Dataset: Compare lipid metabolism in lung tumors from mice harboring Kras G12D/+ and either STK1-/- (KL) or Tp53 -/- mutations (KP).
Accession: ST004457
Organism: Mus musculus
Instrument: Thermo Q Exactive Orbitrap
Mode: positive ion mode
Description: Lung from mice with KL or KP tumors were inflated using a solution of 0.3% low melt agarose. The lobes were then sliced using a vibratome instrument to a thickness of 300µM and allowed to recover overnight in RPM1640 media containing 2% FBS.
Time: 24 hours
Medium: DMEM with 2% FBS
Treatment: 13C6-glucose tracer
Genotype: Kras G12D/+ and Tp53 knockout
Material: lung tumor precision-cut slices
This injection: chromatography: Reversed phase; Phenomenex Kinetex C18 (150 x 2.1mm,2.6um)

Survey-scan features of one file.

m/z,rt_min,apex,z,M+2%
546.355,7.20,3.6e6,1,7
652.455,7.20,1.3e6,1,9
528.308,7.20,1.1e6,1,-
307.334,7.21,2.6e6,1,-
625.417,7.21,1.7e6,1,10
549.365,7.21,1.2e6,1,13
622.408,7.22,7.9e6,1,-
457.303,7.22,4.8e6,1,5
313.274,7.22,3.5e6,1,-
289.323,7.22,2.2e6,1,-
476.275,7.22,1.8e6,1,-
468.362,7.22,9.8e5,-,-
436.282,7.23,1.7e6,1,-
676.416,7.23,1.1e6,1,-
719.533,7.24,2.4e6,1,12
580.361,7.24,6.6e6,1,7
351.229,7.24,5.5e6,1,3
648.385,7.24,2.0e6,1,-
329.247,7.24,2.0e6,1,-
399.358,7.26,9.8e6,1,-
597.386,7.26,6.4e6,1,6
586.334,7.26,4.7e6,1,10
341.305,7.26,4.2e6,1,5
623.316,7.26,2.7e6,1,7
604.344,7.26,2.4e6,1,13
417.336,7.26,1.1e6,1,-
570.355,7.27,6.0e6,1,7
573.365,7.27,2.1e6,1,8
380.337,7.27,1.7e6,-,-
363.310,7.27,1.4e6,1,-
336.326,7.27,1.1e6,1,-
258.279,7.27,9.3e5,1,-
608.392,7.28,3.0e6,1,-
504.307,7.28,1.2e6,1,-
565.313,7.28,9.9e5,-,-
548.295,7.29,1.7e6,1,-
666.434,7.29,1.1e6,-,-
529.323,7.31,1.4e6,1,16
508.302,7.31,1.0e6,1,-
505.369,7.32,4.7e6,-,-
